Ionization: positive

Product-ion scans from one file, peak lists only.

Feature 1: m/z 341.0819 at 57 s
strong (>30%): 341.0813
medium (5-30%): 80.9479 268.9573 323.0168 323.1254
weak (<5%): 55.9278 57.0210 73.0468 91.0574 135.0028 174.9908 176.0658 274.0076 286.9680

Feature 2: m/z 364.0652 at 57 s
strong (>30%): 135.0028 176.0659
medium (5-30%): 80.9479 194.0228 250.0343 250.9826 322.0042 322.0550 364.0657
weak (<5%): 61.0399 62.9819 232.9707 292.1096

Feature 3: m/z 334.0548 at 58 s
strong (>30%): 176.0659
medium (5-30%): 334.0544
weak (<5%): 214.0506

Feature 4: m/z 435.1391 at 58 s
strong (>30%): 88.0426 121.0471 176.0658 226.0447 293.1798 408.2693

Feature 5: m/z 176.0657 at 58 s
strong (>30%): 176.0659
weak (<5%): 98.9755 116.9720 131.9957 134.9587 152.9693 157.9749

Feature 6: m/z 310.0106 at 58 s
strong (>30%): 80.9479 176.0659 194.0222 238.0390
medium (5-30%): 53.9882 83.0275 210.0418 221.0271 222.0071 228.0522 252.0523 256.0496 270.0626 310.0108

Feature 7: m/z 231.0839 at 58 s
strong (>30%): 231.0842
medium (5-30%): 73.0648 98.9755
weak (<5%): 99.9786 116.9861 119.0190 134.9966 144.9579 149.0186 177.0074 187.0452 189.0435 205.0555 207.0734

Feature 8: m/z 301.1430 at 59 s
strong (>30%): 98.9755 206.0703 214.9542 232.9649 301.1435
medium (5-30%): 56.9648 116.9859 170.0489 171.0332 188.0597 189.0437 224.0807 258.9769 282.9991

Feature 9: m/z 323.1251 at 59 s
strong (>30%): 323.1255
medium (5-30%): 80.9480
weak (<5%): 85.0944 87.0004 96.9219 100.0912 149.0182 228.0535 286.9246 311.8335

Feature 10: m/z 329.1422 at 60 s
strong (>30%): 176.0659
medium (5-30%): 80.9479 329.1425

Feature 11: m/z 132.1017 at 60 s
strong (>30%): 86.0965
medium (5-30%): 132.1020

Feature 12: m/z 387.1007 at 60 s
strong (>30%): 176.0659
weak (<5%): 329.1420 387.1014

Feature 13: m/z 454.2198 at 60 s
strong (>30%): 323.1255 341.1359
medium (5-30%): 80.9479 176.0657
weak (<5%): 368.0297

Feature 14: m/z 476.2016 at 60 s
strong (>30%): 176.0659 476.2017
weak (<5%): 52.9116

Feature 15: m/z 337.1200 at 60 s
strong (>30%): 80.9479 206.0707 301.1438 319.1541
medium (5-30%): 95.1168 99.9016 199.7711 210.0430 216.8902 318.3892

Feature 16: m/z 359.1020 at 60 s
strong (>30%): 80.9479 323.1254 341.1365
medium (5-30%): 57.0132 73.0469 78.0097 78.0329 91.0575 154.0842 274.1450

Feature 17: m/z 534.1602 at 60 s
strong (>30%): 176.0659 476.2018
medium (5-30%): 80.9480 323.1260 381.0842 534.1571
weak (<5%): 52.9116

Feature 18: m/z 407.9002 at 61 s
strong (>30%): 176.0659
medium (5-30%): 80.9480 82.9449 166.8266 168.1124 221.1538 252.0516 289.9600 297.1666 313.0830

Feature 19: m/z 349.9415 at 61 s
strong (>30%): 176.0658
medium (5-30%): 82.9450 174.0526
weak (<5%): 80.9480

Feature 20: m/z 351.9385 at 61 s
strong (>30%): 176.0659
medium (5-30%): 80.9480 226.0455

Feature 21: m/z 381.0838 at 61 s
strong (>30%): 80.9479 176.0659 341.1364 381.0840
medium (5-30%): 323.1255

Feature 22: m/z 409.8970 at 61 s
strong (>30%): 176.0660
medium (5-30%): 226.0450 291.9843 321.6823
weak (<5%): 87.9776 108.0427 115.9894

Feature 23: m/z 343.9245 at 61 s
strong (>30%): 80.9479 176.0660 285.9664
medium (5-30%): 226.0454 303.9775

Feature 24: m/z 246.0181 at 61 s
strong (>30%): 246.0185
medium (5-30%): 80.9479 82.9449 149.1298 206.0714 228.0074 228.0686

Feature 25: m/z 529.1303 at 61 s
strong (>30%): 87.9771 176.0658 388.1135 398.0373
medium (5-30%): 238.9071 248.0233 326.2986 341.1345 355.0316 372.1189 373.0403 383.9545 488.6737 521.9878

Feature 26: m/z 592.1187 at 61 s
strong (>30%): 176.0662 476.2014 534.1606
medium (5-30%): 66.0346 100.0130 104.9289 153.8708 177.9514 226.0434 263.3120 377.0579 381.0841

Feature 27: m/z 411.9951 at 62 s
strong (>30%): 176.0663 267.9997 354.0367
medium (5-30%): 51.0717 80.9479 200.0401 202.9920 275.9406

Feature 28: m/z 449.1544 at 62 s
strong (>30%): 176.0659 363.1179 449.1548
medium (5-30%): 149.0186 188.1921 195.0686 226.0445 292.0453 352.7314 421.9555 424.8911

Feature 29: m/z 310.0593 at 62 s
strong (>30%): 194.0491 238.0389 256.0498 310.0594
medium (5-30%): 80.9478 98.9755 128.1631 176.0657 196.9736 210.0419 220.0289 228.0519

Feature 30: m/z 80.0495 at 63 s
strong (>30%): 80.0495
weak (<5%): 56.9648 77.0128

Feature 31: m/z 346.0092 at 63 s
strong (>30%): 80.9478 82.9449 112.0994 176.0659 217.0270 258.0302 260.0211 287.9625 302.0186 346.0106
medium (5-30%): 172.0295 186.0452 243.0069 285.9664

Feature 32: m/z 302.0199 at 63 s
strong (>30%): 176.0659 278.9403
medium (5-30%): 80.9479 98.9755 112.0994 149.0187 182.0790 206.0703 207.0734 217.0275 224.0805 258.0301 258.9754 260.9292

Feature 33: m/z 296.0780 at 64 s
strong (>30%): 210.0414 228.0520
medium (5-30%): 254.0666 268.0834
weak (<5%): 296.0787

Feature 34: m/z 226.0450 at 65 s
strong (>30%): 226.0452
weak (<5%): 86.0965 112.0506 206.0700 224.0805

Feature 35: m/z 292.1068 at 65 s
strong (>30%): 176.0659
medium (5-30%): 80.9482 151.0119 230.0709 232.0852 248.0804
weak (<5%): 98.9756 149.0670

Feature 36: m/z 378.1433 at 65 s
strong (>30%): 176.0658 203.0226 230.0700 248.0809 292.0446 292.1067 360.0595
medium (5-30%): 98.9755 149.0185 232.0859 265.0600 274.0963 291.9287 378.1421

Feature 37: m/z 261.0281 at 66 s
strong (>30%): 156.9809 174.9915 193.0021
medium (5-30%): 179.0227 217.0016 224.9930 238.0390 243.0040 261.0287
weak (<5%): 194.0491 256.0497

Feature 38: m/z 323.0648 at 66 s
strong (>30%): 174.9690 186.9691 198.9689 203.0225 216.9794 221.0332 234.9901
medium (5-30%): 82.9450 132.9582 170.9742 204.9796 254.9462 263.0439 277.0009

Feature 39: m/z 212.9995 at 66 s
strong (>30%): 212.9997
medium (5-30%): 62.9817 74.0599 96.9219 98.9754 103.0460 116.9861 127.0001 202.1161

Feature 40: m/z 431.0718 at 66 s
strong (>30%): 203.0229 221.0334 289.9803 412.9882
medium (5-30%): 98.9755 116.9860 143.0017 161.0121 247.0484 265.0602 271.9699 300.9873 369.9820 387.9927

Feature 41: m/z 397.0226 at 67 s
strong (>30%): 87.9770 212.9996 228.9946
medium (5-30%): 185.9888 353.9875

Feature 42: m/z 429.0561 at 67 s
strong (>30%): 73.0468 91.0575 226.0454 359.0294
medium (5-30%): 56.9608 60.9640 81.8706 136.8468 145.1922 167.0553 245.0478 279.2662 300.7462 342.9992

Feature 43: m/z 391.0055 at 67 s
strong (>30%): 224.9933 243.0040 261.0145 265.9611 347.9765
medium (5-30%): 169.0357 206.9824 240.9659 258.9765 283.9718 348.0001 365.9852 366.0108 372.9954

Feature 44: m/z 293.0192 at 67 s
strong (>30%): 124.9911 143.0016 161.0123 243.0039
medium (5-30%): 56.9649 112.8960 160.0603 179.0229 189.0432 207.0540 224.9936 251.0170 261.0151 293.0199

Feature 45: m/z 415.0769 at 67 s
strong (>30%): 98.9755 203.0230 221.0337 247.0494 265.0603 267.0042 285.0149 311.0303 415.0776
medium (5-30%): 143.0017 161.0125 243.0041 269.0199 329.0414

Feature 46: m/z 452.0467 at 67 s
strong (>30%): 98.9754 224.9929 243.0038 258.0033 261.0142 267.0036 269.0199 285.0148 311.0303 329.0403
medium (5-30%): 239.9928 293.0193 366.0111 366.9878

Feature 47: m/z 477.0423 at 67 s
strong (>30%): 243.0040 267.0038 269.0194 285.0146 311.0298 329.0402
medium (5-30%): 98.9754 116.9860 161.0122 169.0356 224.9931 261.0143 287.0296 293.0191

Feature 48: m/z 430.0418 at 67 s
strong (>30%): 193.9870 217.9872 262.0133
medium (5-30%): 73.0469 102.0437 113.1377 175.9766 218.9956 331.9523 360.0302

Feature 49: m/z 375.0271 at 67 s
strong (>30%): 224.9931 243.0039 261.0145 332.0049 350.0159
medium (5-30%): 73.0469 244.9651 258.9801 262.9757 288.9892 307.0028 331.0016 349.0119 359.0664

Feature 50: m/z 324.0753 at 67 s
strong (>30%): 98.9753 238.0388 256.0494 258.9766 280.0496 282.9765
medium (5-30%): 116.9860 194.0487 220.0282 240.9656 264.0547 282.9989 300.9867 324.0781

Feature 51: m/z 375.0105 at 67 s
strong (>30%): 243.0038 261.0144 332.0050 350.0156 375.0107
medium (5-30%): 169.0356 199.0138 199.9978 224.9930 288.9996 307.0099 322.0211 325.0202 368.0260

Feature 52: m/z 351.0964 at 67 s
strong (>30%): 194.0489 203.0228 221.0334 238.0388 247.0489 256.0493 265.0597 307.0700
medium (5-30%): 98.9754 143.0015 149.0185 161.0123 179.0226 220.0280

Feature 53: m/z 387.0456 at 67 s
strong (>30%): 176.0659
medium (5-30%): 267.0038 285.0143 301.0347 343.0437
weak (<5%): 80.9480 243.0039 329.1437

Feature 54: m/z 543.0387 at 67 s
strong (>30%): 332.0049 375.0108 393.0216
medium (5-30%): 224.9933 243.0040 261.0143 307.0102 350.0157
weak (<5%): 288.9994

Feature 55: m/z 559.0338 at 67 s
strong (>30%): 375.0110 393.0212
medium (5-30%): 169.0359 224.9933 243.0040 261.0142 332.0049 350.0158
weak (<5%): 307.0097

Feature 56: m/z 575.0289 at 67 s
strong (>30%): 61.0880 82.0467 106.9551 119.1262 190.2019 224.9926 243.0037 261.0137 348.0002 362.8443 366.0119 372.9969 391.0063
medium (5-30%): 112.9057

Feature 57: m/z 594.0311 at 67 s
strong (>30%): 594.0310
medium (5-30%): 410.0382 430.9678 444.0143 448.9796 486.9814 551.0261
weak (<5%): 59.0088 66.0037 337.9713 401.0082 462.0243 469.0070 485.9738

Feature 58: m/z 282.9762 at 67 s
strong (>30%): 98.9754 116.9860 240.9656 258.9763 282.9761
medium (5-30%): 134.9965 276.9873
weak (<5%): 162.9897 243.0040 257.9922

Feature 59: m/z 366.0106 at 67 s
strong (>30%): 176.0661 208.0277 224.9934 238.0397 243.0038 261.0147 278.0333
medium (5-30%): 217.9875 226.0386 246.0734 250.0386 256.0493 260.9761 348.0002

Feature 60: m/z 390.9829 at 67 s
strong (>30%): 243.0039 265.9609 347.9767 390.9826
medium (5-30%): 126.0298 224.9932 240.9656 258.9763 261.0145 283.9716 348.0005 365.9868
weak (<5%): 169.0359 322.9821

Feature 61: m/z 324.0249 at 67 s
strong (>30%): 98.9754 238.0388 256.0493 280.0490 282.9990
medium (5-30%): 116.9860 134.9960 194.0488 220.0281 240.9658 258.9757 264.9883 282.9764 301.0089

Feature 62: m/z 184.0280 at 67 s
strong (>30%): 56.9648 97.9914 100.9911 119.0016 119.0190 136.0757 161.0122 167.0595 179.0228
medium (5-30%): 138.0820 142.0350 143.0016 161.0295 161.0659

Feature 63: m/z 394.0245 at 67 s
strong (>30%): 175.2509 226.0460

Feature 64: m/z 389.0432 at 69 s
strong (>30%): 258.9804 276.9909 303.0067 321.0165 345.0171 389.0413
medium (5-30%): 176.0659 214.9542 226.0455 232.9644 238.0388 239.0431 240.9691 257.0530

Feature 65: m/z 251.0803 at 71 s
strong (>30%): 98.9755 116.9860 179.0243 206.9965 227.9387
medium (5-30%): 80.9480 134.9968 147.0329 165.0434 183.0159 205.9878 208.9758 227.0096 233.0692

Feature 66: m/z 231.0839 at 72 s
strong (>30%): 231.0842
medium (5-30%): 73.0648
weak (<5%): 98.9755 116.9859 131.9617 134.9965 149.0188 177.0079 207.9461 212.8669 218.1669 223.8307

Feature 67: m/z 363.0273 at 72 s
strong (>30%): 258.9810 276.9908 345.0178 363.0291
medium (5-30%): 80.9480 96.1350 110.8853 119.0453 147.9719 176.0518 190.0988 234.8942 336.0923

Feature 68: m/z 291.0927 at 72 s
strong (>30%): 161.0295 164.9206 291.0922
medium (5-30%): 80.9480 143.0019 143.0190 149.0188 155.0187 158.9958 162.0498 173.0297 185.0297 245.0506 267.0018

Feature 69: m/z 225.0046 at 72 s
strong (>30%): 158.9769
medium (5-30%): 56.9649 138.9680 140.9663 141.0138 156.9789 161.0118 179.0230 201.0238 202.0391 206.9826 207.0325 214.0332 225.0053

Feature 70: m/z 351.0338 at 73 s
strong (>30%): 149.0187 203.0229 220.9712 234.9603 264.9973
medium (5-30%): 98.9756 104.9925 175.0557 175.8478 216.9496 246.9867 252.9709 309.0229 351.0346

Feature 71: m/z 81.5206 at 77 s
strong (>30%): 56.9648 79.0179
medium (5-30%): 70.0126

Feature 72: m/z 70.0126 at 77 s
strong (>30%): 56.9648 58.5046 67.5099
medium (5-30%): 70.0126

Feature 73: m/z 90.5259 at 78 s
strong (>30%): 79.0179
medium (5-30%): 56.9648 70.0126 88.0232
weak (<5%): 72.9371 77.0128

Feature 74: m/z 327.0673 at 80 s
strong (>30%): 213.0359 327.0677
medium (5-30%): 80.9479 82.9449 98.9754 115.9961 155.0190 195.0251 225.0361 231.0469 233.0511 237.0362 254.9471 285.0158

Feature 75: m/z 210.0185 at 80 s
strong (>30%): 168.9921 187.0028 205.0135
medium (5-30%): 145.9666 150.9816 163.9773 169.9905 210.0189
weak (<5%): 98.9755 185.9490

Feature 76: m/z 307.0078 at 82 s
strong (>30%): 149.0186 220.9710
medium (5-30%): 62.9818 98.9755 178.9605 203.0227 264.9974 307.0085

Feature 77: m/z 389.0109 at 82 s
strong (>30%): 149.0185 264.9964 307.0078
medium (5-30%): 207.9786 241.1193 246.9867 329.0520 347.0001 389.0113

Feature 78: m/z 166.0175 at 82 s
strong (>30%): 56.9648 142.9671 143.0017 161.0123
medium (5-30%): 80.9491 120.0197 120.0810 121.9757 124.9911 142.0350 142.9495 143.0358
weak (<5%): 124.9393 125.0254

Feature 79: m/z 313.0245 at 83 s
strong (>30%): 149.0186
medium (5-30%): 80.9479 98.9756 176.9348 184.9922 194.9453 231.0218 270.9114 288.9217 294.9103
weak (<5%): 62.9817 69.0807 271.0283

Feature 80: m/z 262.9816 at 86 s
strong (>30%): 104.9923
medium (5-30%): 262.9819

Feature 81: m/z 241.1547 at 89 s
strong (>30%): 241.1549
medium (5-30%): 83.0216 98.9753 116.9862 156.9816 180.9787 235.9227
weak (<5%): 82.9450 120.0115 151.9834 198.9874 199.0082 199.0286 199.0441

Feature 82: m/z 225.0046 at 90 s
strong (>30%): 138.9679 156.9785 158.9768
medium (5-30%): 140.9662 141.0140 182.9943 207.0321 214.0329 225.0065
weak (<5%): 116.9661 201.0238

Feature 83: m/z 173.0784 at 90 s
strong (>30%): 173.0785
medium (5-30%): 149.9611
weak (<5%): 72.9372 85.0284 90.9478 113.9638 131.9298 167.9718

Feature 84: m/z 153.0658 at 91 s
strong (>30%): 153.0658
weak (<5%): 110.0601

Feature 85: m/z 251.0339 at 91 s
strong (>30%): 98.9754 116.9859
medium (5-30%): 134.9965 227.9385 251.0336
weak (<5%): 179.0239

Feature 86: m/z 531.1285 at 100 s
strong (>30%): 208.0281 210.0501 254.8945 306.0286 372.8676 390.8796 412.8836
medium (5-30%): 226.0389 278.0347 312.9225 366.0497 384.0638 408.8870 488.8476

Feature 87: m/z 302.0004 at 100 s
strong (>30%): 222.0439 240.0544 302.0034
medium (5-30%): 136.9311 154.9324 154.9418 172.9427 172.9526 178.0544 204.0334 256.9773 256.9902 274.9882 278.9682

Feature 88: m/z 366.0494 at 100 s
strong (>30%): 208.0282 226.0388 278.0338
medium (5-30%): 126.9701 144.9810 218.9471 250.0389 262.0391 296.0441 306.0285
weak (<5%): 190.0178 236.0231 236.9572 304.0490

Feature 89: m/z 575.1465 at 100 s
strong (>30%): 210.0504 492.9125
medium (5-30%): 211.0547 334.9241 575.1392
weak (<5%): 52.0533 82.0515 272.7962 352.9353

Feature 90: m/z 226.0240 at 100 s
strong (>30%): 141.9780 158.9768 159.9767 214.0333 220.8842 226.0244
medium (5-30%): 98.9756 116.9662 182.0468 184.0249 202.8745 205.0276 215.0321 223.0388

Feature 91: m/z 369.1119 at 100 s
strong (>30%): 178.0540 222.0439 369.1122
medium (5-30%): 56.9648 196.0647 204.0332 240.0545 351.1015
